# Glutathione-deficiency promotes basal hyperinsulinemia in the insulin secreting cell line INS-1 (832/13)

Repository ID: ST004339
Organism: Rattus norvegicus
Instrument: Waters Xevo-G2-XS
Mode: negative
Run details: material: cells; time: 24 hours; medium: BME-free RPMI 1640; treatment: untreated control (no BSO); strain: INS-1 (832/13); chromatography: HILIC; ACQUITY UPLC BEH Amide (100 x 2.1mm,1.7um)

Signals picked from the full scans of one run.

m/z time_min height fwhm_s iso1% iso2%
159.844 3.49 1.3e4 6 - -
256.962 3.49 9.0e3 3 - -
250.980 3.49 7.4e3 3 - -
440.870 3.50 1.0e4 5 - -
182.011 3.50 8.3e3 3 - -
134.891 3.50 6.8e3 6 - -
350.048 3.50 6.2e3 4 - -
222.076 3.50 7.8e4 3 - -
180.067 3.50 8.4e3 3 - -
196.070 3.51 1.0e4 3 - -
293.180 3.51 1.7e4 3 - -
460.302 3.51 6.1e3 3 29 -
292.178 3.52 1.1e4 3 - -
330.166 3.52 3.6e4 3 - -
208.933 3.52 2.7e4 5 - -
176.070 3.52 2.4e4 4 12 -
336.896 3.52 2.2e4 6 - -
295.104 3.52 1.4e4 4 15 31
328.160 3.52 1.0e4 4 - -
396.863 3.52 7.2e3 4 30 -
329.165 3.53 2.8e4 2 - -
210.930 3.53 1.2e4 5 - -
261.054 3.53 8.2e3 7 - -
233.056 3.53 6.2e3 2 - -
407.278 3.53 4.5e4 4 - -
164.837 3.53 1.7e4 27 - -
208.321 3.53 1.1e4 2 - -
107.048 3.53 1.1e4 4 12 -
501.200 3.53 5.9e3 3 - -
250.148 3.54 8.5e4 3 - -
207.161 3.54 4.4e4 3 - -
597.182 3.54 2.5e4 5 27 46
162.838 3.54 2.1e4 29 - -
206.158 3.54 1.9e4 3 - -
221.058 3.54 1.7e4 2 - -
190.285 3.54 1.2e4 4 - -
249.145 3.54 1.2e4 2 - -
300.039 3.54 1.1e4 3 - -
642.360 3.54 1.1e4 4 32 -
252.442 3.54 1.0e4 2 - -
555.347 3.54 1.0e4 6 - -
662.329 3.54 9.3e3 4 35 17
155.909 3.54 9.0e3 3 - -
253.155 3.54 8.1e3 3 - -
301.981 3.54 7.3e3 3 - -
197.127 3.54 5.9e3 3 - -
598.182 3.54 7.7e3 4 - -
119.035 3.54 6.7e3 19 - -
192.988 3.54 6.0e3 4 - -
118.039 3.54 5.8e3 7 - -
147.031 3.56 3.8e4 22 - -
158.007 3.58 8.4e3 3 10 -
132.010 3.59 3.0e4 3 5 -
186.044 3.61 3.1e4 2 - -
89.022 3.61 9.4e3 3 - -
270.972 3.61 8.6e3 3 - -
189.051 3.61 6.6e3 2 - -
248.973 3.63 1.4e4 3 - -
213.077 3.64 5.2e4 52 - -
568.266 3.65 1.1e4 4 32 -
258.918 3.65 6.2e3 8 - -
248.970 3.65 1.3e4 2 - -
570.281 3.65 6.3e3 5 - -
201.024 3.65 5.7e3 10 - -
267.063 3.67 4.3e4 3 9 -
619.286 3.67 7.9e3 3 34 -
189.033 3.67 3.1e4 3 - -
155.045 3.67 2.5e4 3 - -
524.297 3.68 2.5e4 4 27 5
180.052 3.68 7.2e3 3 - -
248.973 3.69 1.4e4 4 - -
599.316 3.69 5.8e3 3 34 14
522.282 3.70 8.9e3 4 26 -
269.108 3.70 8.1e3 3 - -
431.227 3.73 6.8e3 3 24 8
130.086 3.74 2.7e4 6 - -
174.076 3.75 1.9e4 3 8 -
142.049 3.75 1.5e4 3 - -
189.039 3.76 2.2e4 3 - -
197.807 3.76 1.3e4 23 - -
201.069 3.76 2.9e4 3 13 -
167.082 3.76 1.0e4 3 11 -
215.066 3.76 9.7e3 3 - -
158.026 3.76 6.8e3 3 - -
436.102 3.77 8.9e3 3 22 -
303.018 3.77 8.2e3 3 11 39
199.804 3.77 6.1e3 23 - -
267.063 3.77 2.3e4 5 - -
643.288 3.77 6.5e3 3 34 -
171.076 3.78 7.3e3 9 - -
215.069 3.78 8.7e3 3 - -
262.091 3.80 5.2e4 3 11 -
248.970 3.80 1.3e4 3 - -
195.810 3.80 9.6e3 23 - -
599.319 3.81 6.7e4 3 28 6
235.039 3.81 2.4e4 3 - -
224.064 3.81 6.0e3 3 - -
597.304 3.82 4.0e4 3 27 -
526.164 3.82 2.3e4 4 30 10
214.071 3.83 2.0e4 44 - -
237.138 3.85 6.2e4 3 - -
236.133 3.85 2.9e4 3 - -
227.103 3.87 9.5e3 3 - -
372.132 3.87 1.0e4 5 - -
215.080 3.88 1.6e4 4 11 -
167.012 3.88 1.2e4 3 6 -
526.287 3.88 8.0e3 7 29 -
571.286 3.88 3.0e4 3 28 6
201.024 3.90 1.2e4 8 22 15
619.288 3.90 5.4e4 2 28 -
257.819 3.90 1.0e4 6 - -
219.845 3.90 9.6e3 5 - -
160.840 3.91 2.1e4 26 - -
255.821 3.91 1.2e4 6 - -
257.816 3.91 1.0e4 5 - -
221.841 3.91 6.1e3 6 - -
599.319 3.91 3.5e4 2 28 6
597.304 3.93 2.7e4 3 29 -
248.970 3.93 1.2e4 9 - -
526.395 3.94 1.3e4 2 - -
241.168 3.94 7.5e3 3 - -
255.232 3.96 9.3e3 45 20 -
351.129 3.98 2.3e4 4 - -
192.052 3.98 8.6e3 4 - -
164.309 3.98 8.0e4 3 - -
164.919 3.98 3.1e4 3 - -
256.057 3.98 2.0e4 4 13 62
172.097 3.98 1.8e4 5 - -
246.074 3.98 1.1e4 6 - -
352.126 3.98 8.1e3 4 - -
325.182 3.98 8.0e3 14 23 -
571.289 3.99 5.5e4 2 26 5
173.101 3.99 3.9e4 4 - -
371.103 3.99 2.2e4 10 - -
103.054 3.99 2.2e4 4 9 -
283.029 3.99 1.6e4 10 16 -
325.071 3.99 7.0e3 6 - -
221.104 3.99 1.2e4 4 - -
373.102 3.99 8.8e3 11 22 -
656.398 4.00 1.3e4 3 35 8
390.141 4.00 1.2e4 4 - -
237.090 4.00 7.2e3 4 - -
121.028 4.00 6.9e3 3 - -
569.272 4.00 1.1e4 3 32 -
464.300 4.01 5.6e4 3 25 5
540.178 4.01 7.1e3 9 36 -
263.036 4.01 6.1e3 5 - -
116.049 4.02 6.3e4 4 8 -
203.342 4.02 3.7e4 3 - -
142.065 4.02 3.1e4 4 11 -
159.092 4.02 1.5e4 4 - -
429.153 4.02 1.1e4 4 34 31
442.141 4.02 8.7e3 9 28 41
391.133 4.02 8.4e3 3 24 -
288.059 4.02 5.8e3 5 - -
360.177 4.02 5.8e3 7 - -
261.041 4.02 1.7e4 6 - -
469.142 4.02 9.7e3 11 - -
216.112 4.02 6.8e3 2 - -
342.166 4.03 2.8e4 6 - -
298.140 4.03 1.2e4 6 - -
366.108 4.04 2.4e4 8 - -
398.106 4.04 1.5e4 14 - -
319.150 4.04 9.9e3 9 21 -
356.157 4.07 7.3e3 5 - -
313.097 4.08 3.2e4 4 17 6
317.148 4.08 1.4e4 5 - -
258.922 4.08 1.1e4 6 - -
249.135 4.08 9.2e3 5 - -
305.143 4.08 9.1e3 4 - -
400.100 4.08 6.1e3 15 - -
215.033 4.08 6.9e4 8 7 31
305.146 4.08 9.6e3 4 - -
132.866 4.08 6.7e3 14 - -
304.142 4.08 6.4e3 4 - -
290.123 4.08 5.9e3 8 - -
130.350 4.09 8.8e4 5 - -
283.163 4.09 6.2e4 4 12 -
130.843 4.09 3.9e4 4 - -
349.126 4.09 2.9e4 4 14 -
282.085 4.09 1.6e4 3 - -
135.103 4.09 1.4e4 5 - -
414.244 4.09 9.9e3 4 33 22
448.195 4.09 6.0e3 3 31 -
136.107 4.09 4.8e4 5 - -
476.260 4.09 3.5e4 4 22 5
343.171 4.09 9.4e3 8 25 17
160.840 4.10 1.2e4 7 - -
162.838 4.10 1.2e4 6 - -
251.071 4.11 8.4e4 4 - -
210.153 4.11 8.2e3 3 - -
309.028 4.12 6.5e3 4 14 38
252.072 4.12 6.9e3 4 - -
310.181 4.13 6.2e3 5 - -
311.181 4.14 9.7e3 6 - -
413.204 4.15 1.8e4 3 23 -
217.031 4.17 1.1e4 3 - -
295.106 4.18 1.0e4 3 - -
289.131 4.18 4.7e4 1 13 -
179.054 4.18 1.6e4 2 - -
216.112 4.18 5.8e3 2 - -
153.065 4.19 3.6e4 2 8 -
128.034 4.19 1.6e4 2 7 -
195.134 4.19 6.9e3 3 - -
281.106 4.19 5.8e3 3 - -
165.032 4.19 1.7e4 2 - -
189.066 4.20 5.9e3 3 - -
248.031 4.20 9.5e3 2 - -
333.122 4.21 7.5e4 2 14 7
198.074 4.21 1.4e4 3 11 -
262.048 4.21 5.9e3 5 - -
299.454 4.23 7.0e4 2 - -
621.264 4.23 6.2e3 3 - -
550.190 4.24 6.3e3 4 - -
304.154 4.24 7.2e3 5 - -
806.289 4.25 4.8e4 3 29 33
305.157 4.25 2.9e4 5 - -
300.457 4.25 1.8e4 3 - -
204.019 4.25 1.3e4 6 - -
975.343 4.25 1.1e4 3 - -
569.162 4.25 9.5e3 4 44 -
1073.321 4.25 9.2e3 3 - -
468.188 4.25 6.5e4 4 18 15
721.199 4.25 4.3e4 3 22 28
904.268 4.25 2.8e4 3 35 44
130.843 4.25 2.1e4 4 - -
636.110 4.25 1.7e4 3 26 35
890.253 4.25 1.3e4 3 34 43
988.230 4.25 1.0e4 3 38 49
805.164 4.25 7.4e3 3 32 -
353.124 4.25 5.8e3 4 - -
650.124 4.26 6.8e4 3 20 29
130.350 4.26 6.0e4 5 - -
397.114 4.26 4.1e4 3 14 14
833.195 4.26 3.3e4 3 27 40
467.060 4.26 2.7e4 4 18 21
748.106 4.26 2.7e4 3 27 39
819.177 4.26 2.3e4 3 28 39
383.099 4.26 1.7e4 4 16 16
1002.245 4.26 1.4e4 3 36 46
917.158 4.26 1.4e4 3 31 52
734.089 4.26 1.1e4 3 23 36
749.104 4.26 6.1e3 3 - -
135.103 4.26 5.7e3 5 - -
579.053 4.26 8.3e4 3 14 28
299.455 4.26 7.6e4 3 - -
762.119 4.26 3.2e4 3 24 39
677.029 4.26 2.9e4 3 18 37
565.036 4.26 2.3e4 3 18 31
846.082 4.26 1.5e4 3 29 56
931.173 4.26 1.3e4 3 34 48
663.014 4.26 1.2e4 3 20 35
832.067 4.26 8.0e3 3 30 46
912.925 4.26 5.7e3 4 - -
395.986 4.27 2.3e4 5 - -
860.098 4.27 1.4e4 3 28 -
760.991 4.27 8.9e3 3 27 58
230.062 4.27 6.4e4 5 8 -
691.047 4.27 3.7e4 3 19 41
789.023 4.27 1.9e4 3 24 -
775.008 4.27 1.9e4 3 23 45
872.985 4.27 7.4e3 3 29 58
1010.900 4.27 7.2e3 4 42 96
1024.914 4.27 6.4e3 3 - -
312.025 4.28 2.4e4 5 10 15
228.339 4.28 2.1e4 3 - -
493.962 4.28 2.0e4 5 25 32
689.917 4.28 1.2e4 5 17 -
591.941 4.28 1.1e4 5 - -
743.868 4.28 7.7e3 5 - -
507.979 4.29 8.4e4 5 11 26
426.016 4.29 4.1e4 5 12 9
425.021 4.29 2.2e4 5 - -
925.810 4.29 6.5e3 4 - -
326.041 4.29 7.6e4 5 9 13
939.827 4.29 1.3e4 3 - -
953.843 4.29 1.3e4 4 25 66
757.885 4.29 9.8e3 4 22 58
841.847 4.29 8.4e3 4 - -
387.153 4.29 6.6e3 4 - -
605.955 4.30 3.4e4 5 17 36
855.862 4.30 8.9e3 4 22 72
1037.803 4.30 8.0e3 4 - -
237.056 4.30 7.1e3 4 - -
703.934 4.30 3.1e4 5 18 45
691.915 4.30 6.1e3 5 - -
1051.820 4.31 7.4e3 4 26 77
1039.803 4.31 6.4e3 3 - -
619.971 4.31 6.7e4 5 14 33
801.911 4.31 1.4e4 5 21 68
717.949 4.32 5.0e4 5 16 43
672.795 4.32 2.3e4 8 12 54
815.929 4.32 1.9e4 5 21 55
226.936 4.32 1.1e4 5 - -
756.756 4.32 9.4e3 8 - -
952.714 4.33 1.4e4 7 18 70
913.904 4.33 8.6e3 5 - -
869.754 4.33 8.3e3 6 - -
899.889 4.33 6.9e3 5 - -
658.778 4.33 6.5e3 9 - -
770.773 4.33 2.8e4 7 14 62
854.736 4.33 1.8e4 7 16 69
1050.693 4.33 9.5e3 6 - -
330.897 4.33 6.7e3 7 - -
804.774 4.34 5.7e3 3 - -
868.751 4.34 5.9e4 6 - -
870.750 4.34 3.7e4 6 - -
968.728 4.34 3.3e4 6 15 -
588.832 4.34 1.6e4 7 13 61
128.958 4.34 1.2e4 8 - -
954.713 4.34 1.1e4 8 21 -
788.785 4.34 8.9e3 6 - -
686.812 4.35 5.2e4 6 - -
59.013 4.35 2.7e4 6 - -
328.900 4.35 1.4e4 7 - -
426.877 4.35 1.0e4 7 - -
820.783 4.35 7.7e3 5 - -
157.217 4.35 4.9e4 5 - -
688.809 4.35 2.7e4 6 - -
335.928 4.35 1.0e4 4 - -
255.254 4.35 9.3e3 3 - -
434.946 4.35 7.5e3 7 - -
453.137 4.35 7.3e3 3 - -
1114.711 4.35 7.1e3 4 - -
524.854 4.35 7.0e3 6 - -
1126.753 4.35 7.0e3 3 30 28
512.032 4.35 6.8e3 5 - -
1166.679 4.35 6.2e3 4 - -
722.808 4.35 6.1e3 5 - -
624.829 4.35 6.0e3 5 - -
324.913 4.36 8.2e4 6 6 19
940.809 4.36 7.8e4 3 19 69
353.288 4.36 7.3e4 4 11 8
618.845 4.36 7.3e4 4 11 42
980.746 4.36 7.1e4 5 17 78
422.888 4.36 6.8e4 6 7 24
926.794 4.36 6.0e4 3 18 68
650.873 4.36 5.9e4 3 13 8
454.917 4.36 4.6e4 4 8 4
1038.786 4.36 4.3e4 3 23 80
748.849 4.36 4.1e4 3 15 11
451.307 4.36 4.1e4 3 - -
1078.724 4.36 4.0e4 4 19 83
647.133 4.36 4.0e4 3 - -
1024.771 4.36 3.7e4 3 23 79
814.799 4.36 3.3e4 4 16 57
549.136 4.36 3.2e4 3 - -
552.895 4.36 3.1e4 4 12 8
846.828 4.36 2.7e4 3 17 15
1136.763 4.36 2.7e4 3 24 82
636.857 4.36 2.5e4 4 - -
912.778 4.36 2.1e4 4 22 71
734.835 4.36 2.0e4 4 - -
886.765 4.36 1.9e4 5 - -
1162.687 4.36 1.7e4 5 25 85
944.808 4.36 1.6e4 3 18 -
832.813 4.36 1.5e4 4 - -
437.118 4.36 1.4e4 4 - -
916.764 4.36 1.3e4 4 - -
622.835 4.36 1.3e4 6 - -
818.787 4.36 1.2e4 5 - -
1014.740 4.36 1.1e4 4 - -
1042.784 4.36 1.1e4 3 23 -
604.832 4.36 1.1e4 4 - -
1108.735 4.36 1.0e4 3 28 83
970.725 4.36 1.0e4 6 - -
1180.698 4.36 9.8e3 4 28 42
1028.771 4.36 9.7e3 3 - -
451.411 4.36 9.2e3 3 - -
702.805 4.36 8.6e3 5 - -
342.926 4.36 8.4e3 5 - -
1068.704 4.36 8.2e3 5 - -
1079.719 4.36 8.0e3 5 - -
745.127 4.36 7.6e3 2 - -
633.117 4.36 7.4e3 3 - -
1016.739 4.36 7.3e3 5 27 44
1126.739 4.36 7.1e3 3 30 27
647.339 4.36 7.1e3 2 - -
433.905 4.36 6.5e3 4 - -
139.974 4.36 6.3e3 5 - -
902.749 4.36 6.3e3 6 - -
690.809 4.36 6.1e3 7 - -
414.055 4.36 5.9e3 6 - -
784.788 4.36 5.5e4 6 14 64
716.821 4.36 4.8e4 4 13 50
520.866 4.36 4.3e4 5 9 33
966.730 4.36 4.2e4 6 18 -
356.941 4.36 3.0e4 4 9 -
1064.708 4.36 2.5e4 5 23 92
1176.703 4.36 2.3e4 4 24 95
1122.748 4.36 2.3e4 3 28 83
1010.755 4.36 1.6e4 4 21 81
440.902 4.36 1.3e4 5 - -
930.789 4.36 1.2e4 4 - -
1082.718 4.36 1.2e4 4 23 35
720.812 4.36 1.1e4 5 - -
538.879 4.36 1.1e4 5 - -
872.747 4.36 1.0e4 6 17 -
1172.733 4.36 8.7e3 4 33 90
1074.753 4.36 8.3e3 4 32 85
